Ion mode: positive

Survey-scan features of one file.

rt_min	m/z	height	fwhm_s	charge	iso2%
0.05	142.962	1.4e1	4	-	-
0.07	112.953	1.1e1	9	-	-
0.14	139.963	1.5e1	8	-	-
0.19	145.927	2.8e1	6	-	-
0.20	117.933	2.2e1	7	-	-
0.23	142.958	1.6e1	7	-	-
0.29	258.888	1.4e1	12	-	-
0.34	142.955	1.3e1	5	-	-
0.35	128.950	4.6e1	20	-	-
0.36	107.952	1.1e1	9	-	-
0.38	117.931	1.8e1	6	-	-
0.39	143.956	2.0e1	18	-	-
0.41	117.936	2.6e1	5	-	-
0.41	112.954	1.3e1	5	-	-
0.46	145.929	2.6e1	6	-	-
0.51	112.956	1.9e1	6	-	-
0.54	145.926	2.2e1	7	-	-
0.59	186.953	2.7e1	7	-	-
0.59	117.930	2.0e1	3	-	-
0.63	158.961	7.1e1	8	1	-
0.63	117.935	1.9e1	8	-	-
0.66	128.951	3.7e1	5	-	-
0.66	143.956	1.9e1	5	-	-
0.66	112.111	1.1e1	2	-	-
0.69	146.163	5.7e1	4	-	-
0.70	141.960	5.7e1	3	-	-
0.70	105.004	2.5e1	4	-	-
0.71	256.938	6.0e1	4	-	-
0.71	481.854	5.0e1	3	-	-
0.71	525.900	4.8e1	3	-	-
0.71	755.825	4.3e1	4	-	-
0.71	129.024	4.2e1	3	-	-
0.71	100.025	4.1e1	5	-	-
0.71	645.843	4.1e1	3	-	-
0.71	788.771	2.4e1	3	-	-
0.71	130.016	2.3e1	5	-	-
0.71	733.752	2.0e1	3	-	-
0.71	476.780	1.9e1	3	-	-
0.71	915.777	1.4e1	3	-	-
0.72	524.891	6.3e1	3	-	-
0.72	296.940	4.6e1	3	-	-
0.72	450.899	4.5e1	3	-	-
0.72	263.930	3.4e1	3	-	-
0.72	149.954	2.9e1	2	-	-
0.72	132.999	2.9e1	4	-	-
0.72	224.899	2.2e1	3	-	-
0.72	587.805	2.1e1	5	-	-
0.72	113.965	2.0e1	4	-	-
0.72	399.821	1.7e1	2	-	-
0.72	901.771	1.6e1	3	-	-
0.73	527.878	7.5e1	3	-	-
0.73	612.876	4.6e1	4	-	-
0.73	285.893	4.3e1	3	-	-
0.73	785.812	2.7e1	4	-	-
0.73	123.040	2.2e1	5	-	-
0.73	787.801	2.0e1	3	-	-
0.73	110.261	1.5e1	3	-	-
0.75	588.805	3.5e1	2	-	-
0.79	462.765	6.7e1	3	-	-
0.80	838.542	6.3e1	3	-	-
0.81	758.565	4.5e1	2	-	-
0.83	196.874	3.5e1	2	-	-
0.85	133.059	4.6e1	4	-	-
0.85	120.064	3.9e1	3	-	-
0.85	223.967	2.5e1	5	-	-
0.86	176.883	2.5e1	3	-	-
0.86	322.968	2.3e1	4	-	-
0.87	149.061	4.5e1	6	-	-
0.89	456.115	6.7e1	2	-	-
0.90	159.051	3.2e1	4	-	-
0.90	860.744	1.2e1	2	-	-
0.92	184.074	2.4e1	4	-	-
0.93	1750.509	6.9e1	2	-	-
0.93	666.162	6.9e1	2	-	-
0.93	427.090	3.0e1	3	-	-
0.94	739.143	6.8e1	3	-	-
0.94	525.151	6.1e1	3	-	-
0.94	712.193	5.6e1	2	-	-
0.94	527.141	5.5e1	3	-	-
0.94	134.042	4.9e1	4	-	-
0.94	696.217	4.3e1	3	-	-
0.94	112.047	3.5e1	3	-	-
0.95	448.153	5.0e1	4	-	-
0.95	631.136	4.7e1	2	-	-
0.95	304.143	1.7e1	4	-	-
0.96	174.074	5.7e1	3	-	-
0.96	396.032	5.4e1	3	-	-
0.96	133.058	3.3e1	6	-	-
0.96	305.135	2.9e1	5	-	-
0.96	797.115	6.0e1	4	-	-
0.96	799.117	4.5e1	6	-	-
0.97	553.045	4.1e1	5	-	-
0.98	210.937	3.9e1	3	-	-
0.98	995.037	2.5e1	3	-	-
0.98	652.925	2.2e1	4	-	-
0.98	212.848	2.2e1	8	-	-
1.00	174.888	3.5e1	7	-	-
1.01	859.098	5.4e1	3	-	-
1.01	667.866	1.2e1	2	-	-
1.01	565.040	1.1e1	3	-	-
1.03	501.023	3.0e1	3	-	-
1.03	247.040	1.9e1	4	-	-
1.04	127.036	2.1e1	4	-	-
1.04	222.938	1.6e1	6	-	-
1.07	148.060	4.8e1	7	-	-
1.07	134.040	2.2e1	8	-	-
1.09	397.043	1.2e1	5	-	-
1.13	322.964	3.1e1	6	-	-
1.14	130.968	1.2e1	5	-	-
1.15	280.944	2.1e1	5	-	-
1.16	244.990	1.9e1	5	-	-
1.16	306.007	1.2e1	6	-	-
1.17	362.997	4.2e1	5	-	-
1.17	113.021	2.3e1	6	-	-
1.17	128.949	1.6e1	3	-	-
1.18	169.010	4.7e1	6	1	-
1.18	383.080	2.7e1	4	-	-
1.18	258.106	1.1e1	5	-	-
1.19	325.044	3.0e1	3	-	-
1.19	125.020	1.3e1	2	-	-
1.20	113.961	1.7e1	13	-	-
1.22	130.964	2.0e1	5	-	-
1.23	141.957	2.8e1	20	-	-
1.24	148.057	3.2e1	7	-	-
1.25	277.109	4.5e1	6	-	-
1.28	152.057	4.0e1	5	-	-
1.29	145.962	1.3e1	3	-	-
1.30	127.041	1.2e1	3	-	-
1.31	136.059	4.7e1	4	-	-
1.33	124.039	2.4e1	3	-	-
1.33	261.041	1.5e1	4	-	-
1.34	175.018	1.3e1	4	-	-
1.34	158.963	2.9e1	6	-	-
1.34	396.039	1.2e1	4	-	-
1.35	128.951	2.4e1	6	-	-
1.36	113.962	1.9e1	4	-	-
1.39	141.953	2.7e1	6	-	-
1.40	433.959	1.6e1	7	-	-
1.40	263.014	1.2e1	4	-	-
1.41	104.052	3.8e1	6	-	-
1.41	435.954	2.7e1	5	-	-
1.41	123.055	1.7e1	5	-	-
1.41	314.968	1.6e1	6	-	-
1.41	130.965	1.4e1	8	-	-
1.41	131.035	1.3e1	5	-	-
1.42	419.960	5.5e1	4	-	-
1.43	139.003	6.1e1	3	-	-
1.43	111.009	2.4e1	3	-	-
1.43	158.959	1.9e1	7	-	-
1.44	125.022	2.3e1	4	-	-
1.45	391.962	1.3e1	4	-	-
1.45	314.973	1.5e1	2	-	-
1.46	230.990	2.8e1	3	-	-
1.46	452.979	1.8e1	7	-	-
1.48	450.977	4.4e1	4	-	-
1.48	123.007	1.5e1	7	-	-
1.49	143.031	4.1e1	7	-	-
1.50	222.058	5.0e1	6	-	-
1.50	125.022	4.2e1	3	-	-
1.50	436.970	1.3e1	6	-	-
1.50	322.086	1.3e1	3	-	-
1.51	125.019	4.8e1	5	-	-
1.51	450.968	6.1e1	5	-	-
1.51	113.021	4.9e1	8	-	-
1.51	405.982	4.4e1	5	-	-
1.51	141.015	4.4e1	6	-	-
1.52	391.967	1.9e1	5	-	-
1.52	148.057	1.7e1	4	-	-
1.53	439.976	3.8e1	5	-	-
1.53	407.015	2.6e1	4	-	-
1.54	440.976	6.4e1	5	-	-
1.54	215.013	6.2e1	7	1	-
1.54	230.991	6.1e1	5	-	-
1.54	321.996	3.1e1	7	-	-
1.54	307.074	2.7e1	10	-	-
1.54	395.977	1.5e1	4	-	-
1.55	111.006	6.2e1	8	-	-
1.55	157.011	6.1e1	8	-	-
1.55	409.017	4.7e1	5	-	-
1.55	147.026	4.3e1	7	-	-
1.55	143.958	1.2e1	3	-	-
1.56	175.023	3.6e1	4	-	-
1.56	366.989	2.6e1	3	-	-
1.56	287.966	2.5e1	5	-	-
1.56	683.908	1.5e1	6	-	-
1.56	435.962	1.4e1	3	-	-
1.57	248.030	2.1e1	4	-	-
1.57	189.117	1.7e1	7	-	-
1.57	148.061	1.6e1	4	-	-
1.58	201.951	2.2e1	5	-	-
1.59	173.956	1.1e1	3	-	-
1.62	381.077	1.7e1	7	-	-
1.68	228.961	3.3e1	7	-	-
1.69	673.174	2.4e1	6	-	-
1.69	544.131	2.0e1	4	-	-
1.69	169.010	1.4e1	4	-	-
1.70	158.959	4.4e1	8	-	-
1.70	568.124	1.6e1	5	-	-
1.73	141.957	4.5e1	10	-	-
1.74	113.964	2.8e1	13	-	-
1.74	292.135	1.9e1	5	-	-
1.75	170.079	4.2e1	2	-	-
1.76	143.031	1.7e1	4	-	-
1.78	166.057	7.4e1	7	-	-
1.78	182.077	4.9e1	4	-	-
1.78	172.062	1.3e1	4	-	-
1.78	182.081	4.9e1	4	-	-
1.78	124.046	4.5e1	5	-	-
1.78	127.036	1.7e1	7	-	-
1.79	130.048	7.3e1	8	-	-
1.79	645.162	5.1e1	2	-	-
1.79	697.092	1.8e1	5	-	-
1.79	290.569	1.6e1	4	-	-
1.80	514.116	7.3e1	3	-	-
1.80	696.074	4.7e1	3	-	-
1.80	538.120	4.2e1	6	-	-
1.80	331.066	2.1e1	5	-	-
1.81	331.045	1.5e1	4	-	-
1.81	148.053	1.1e1	3	-	-
1.82	130.965	2.8e1	14	-	-
1.82	186.952	1.7e1	10	-	-
1.82	307.571	1.2e1	4	-	-
1.84	113.034	6.6e1	4	-	-
1.84	229.149	5.5e1	7	-	-
1.84	141.956	4.1e1	12	-	-
1.86	275.011	1.1e1	4	-	-
1.87	166.058	7.2e1	3	-	-
1.87	485.117	2.4e1	4	-	-
1.87	616.158	1.3e1	3	-	-
1.88	119.046	4.4e1	3	-	-
1.88	148.049	1.5e1	4	-	-
1.89	289.968	6.2e1	4	-	-
1.89	152.056	5.3e1	3	-	-
1.89	269.155	6.3e1	3	-	-
1.89	219.133	4.5e1	3	-	-
1.89	145.013	2.0e1	4	-	-
1.89	450.191	1.9e1	3	-	-
1.90	394.985	1.2e1	3	-	-
1.91	229.152	4.5e1	8	-	-
1.91	217.952	3.0e1	6	-	-
1.92	170.044	3.5e1	6	-	-
1.93	205.032	5.6e1	6	-	-
1.93	170.041	3.2e1	4	-	-
1.93	169.012	3.1e1	4	-	-
1.93	130.963	3.0e1	10	-	-
2.00	186.950	1.2e1	5	-	-
2.02	233.146	4.3e1	3	-	-
2.02	141.956	3.4e1	5	-	-
2.03	258.139	3.7e1	4	-	-
2.03	116.068	3.2e1	5	-	-
2.05	284.097	6.9e1	3	-	-
2.05	133.102	6.9e1	4	-	-
2.05	137.044	1.1e1	5	-	-
2.06	186.073	1.8e1	4	-	-
2.11	246.141	3.2e1	2	-	-
2.11	130.966	3.2e1	13	-	-
2.11	114.971	1.1e1	13	-	-
2.15	156.029	2.5e1	3	-	-
2.15	307.072	2.0e1	4	-	-
2.16	141.955	5.0e1	9	-	-
2.16	384.019	1.8e1	2	-	-
2.17	230.147	1.6e1	4	-	-
2.19	261.138	7.3e1	3	-	-
2.19	203.072	2.6e1	3	-	-
2.20	420.104	4.5e1	3	-	-
2.21	568.132	6.5e1	3	-	-
2.23	182.073	1.1e1	4	-	-
2.24	269.109	3.4e1	3	-	-
2.27	358.200	1.2e1	3	-	-
2.30	109.028	1.1e1	3	-	-
2.31	113.962	4.3e1	25	-	-
2.32	112.958	1.4e1	4	-	-
2.33	130.962	3.3e1	6	-	-
2.33	203.049	1.7e1	6	-	-
2.33	114.969	1.2e1	6	-	-
2.34	128.950	4.1e1	32	-	-
2.34	243.049	2.3e1	6	-	-
2.34	281.070	1.4e1	4	-	-
2.34	347.094	1.2e1	2	-	-
2.35	275.104	1.3e1	2	-	-
2.36	179.047	2.6e1	7	-	-
2.37	113.959	4.1e1	6	-	-
2.37	186.954	2.9e1	6	-	-
2.37	314.177	2.1e1	4	-	-
2.37	143.031	1.2e1	5	-	-
2.38	215.132	2.0e1	5	-	-
2.39	111.016	1.7e1	10	-	-
2.41	179.042	2.7e1	7	-	-
2.43	328.193	1.7e1	3	-	-
2.43	121.084	1.5e1	4	-	-
2.44	130.966	3.9e1	9	-	-
2.44	143.068	1.3e1	4	-	-
2.44	215.136	1.2e1	7	-	-
2.44	169.049	5.1e1	3	-	-
2.46	111.019	1.4e1	7	-	-
2.48	158.000	1.4e1	4	-	-
2.50	247.956	3.8e1	4	-	-
2.50	116.067	1.7e1	4	-	-
2.50	149.047	1.2e1	3	-	-
2.51	219.964	7.3e1	3	-	-
2.52	185.986	1.5e1	4	-	-
2.53	189.955	4.3e1	4	-	-
2.55	103.053	5.1e1	4	-	-
2.55	107.047	2.4e1	3	-	-
2.59	137.059	5.3e1	3	-	-
2.59	179.064	4.0e1	4	-	-
2.60	186.956	2.8e1	8	-	-
2.60	434.157	5.9e1	6	-	-
2.60	452.164	1.8e1	3	-	-
2.61	158.002	1.3e1	4	-	-
2.62	141.955	3.1e1	5	-	-
2.63	141.959	3.5e1	9	-	-
2.64	384.110	6.4e1	3	-	-
2.65	155.030	3.9e1	3	-	-
2.66	157.137	1.4e1	3	-	-
2.66	195.119	3.8e1	3	-	-
2.70	112.957	1.2e1	12	-	-
2.71	221.119	7.2e1	4	-	-
2.71	202.105	5.0e1	4	-	-
2.71	308.088	5.3e1	5	-	-
2.72	404.151	6.9e1	4	-	-
2.76	229.115	1.5e1	4	-	-
2.77	246.138	2.6e1	5	-	-
2.77	158.078	2.0e1	3	-	-
2.77	111.017	1.6e1	2	-	-
2.77	243.134	1.6e1	6	-	-
2.77	114.967	1.3e1	4	-	-
2.79	260.156	2.2e1	4	-	-
2.80	158.003	1.4e1	6	-	-
2.80	156.962	1.1e1	8	-	-
2.81	130.964	4.3e1	23	1	-
2.82	145.927	1.2e1	7	-	-
2.84	186.953	2.4e1	4	-	-
2.85	219.046	2.9e1	3	-	-
2.86	132.101	2.5e1	2	-	-
2.88	157.081	1.7e1	3	-	-
2.88	114.970	1.3e1	4	-	-
2.89	128.951	4.5e1	33	-	-
2.91	111.017	2.0e1	16	-	-
2.92	141.955	3.6e1	6	-	-
2.96	359.216	1.6e1	3	-	-
2.96	157.080	1.2e1	3	-	-
2.97	114.971	1.3e1	8	-	-
2.98	128.949	3.6e1	5	-	-
2.98	229.153	2.5e1	5	-	-
2.98	186.960	2.5e1	4	-	-
3.00	141.960	3.3e1	3	-	-
3.01	499.092	1.7e1	4	-	-
3.03	130.966	4.4e1	9	-	-
3.04	314.092	3.7e1	3	-	-
3.04	141.956	3.7e1	5	-	-
3.04	302.199	2.1e1	3	-	-
3.07	206.042	2.1e1	2	-	-
3.10	229.153	6.7e1	9	-	-
3.15	229.149	5.6e1	5	-	-
3.16	113.963	5.1e1	44	-	-
3.16	102.015	1.1e1	2	-	-
3.17	111.020	1.9e1	7	-	-
3.19	223.101	2.5e1	3	-	-
3.20	146.058	3.8e1	3	-	-
3.22	304.182	1.4e1	3	-	-
3.26	158.003	1.4e1	6	-	-
3.29	727.184	1.9e1	3	-	-
3.30	141.956	3.8e1	15	-	-
3.31	111.016	2.3e1	11	-	-
3.32	171.063	2.3e1	3	-	-
3.33	158.000	2.2e1	3	-	-
3.33	114.969	1.6e1	8	-	-
3.33	169.046	1.2e1	4	-	-
3.35	758.217	1.9e1	3	-	-
3.36	263.144	2.1e1	3	-	-
3.37	186.959	2.6e1	9	-	-
3.37	186.956	3.5e1	8	-	-
3.37	145.085	1.6e1	2	-	-
3.37	361.110	1.4e1	4	-	-
3.38	113.962	4.8e1	8	-	-
3.38	743.173	2.0e1	3	-	-
3.38	581.135	1.9e1	5	-	-
3.38	112.958	1.6e1	6	-	-
3.39	114.093	1.3e1	2	-	-
3.41	568.122	1.4e1	7	-	-
3.43	145.928	1.4e1	3	-	-
3.44	111.976	1.4e1	5	-	-
3.47	787.214	5.2e1	3	-	-
3.47	111.019	2.2e1	10	-	-
3.48	141.956	3.1e1	17	-	-
3.48	111.014	2.2e1	7	-	-
3.51	612.155	3.5e1	3	-	-
3.52	611.143	7.5e1	4	-	-
3.52	113.964	4.6e1	7	-	-
3.53	130.965	4.6e1	27	-	-
3.55	117.091	3.0e1	3	-	-
3.56	233.976	2.3e1	4	-	-
3.56	111.977	1.2e1	4	-	-
3.58	438.182	6.6e1	4	-	-
3.59	461.094	1.6e1	4	-	-
3.60	603.129	7.2e1	5	-	-
3.60	1214.192	6.3e1	2	-	-
3.60	681.053	3.5e1	3	-	-
3.60	1183.248	2.9e1	3	-	-
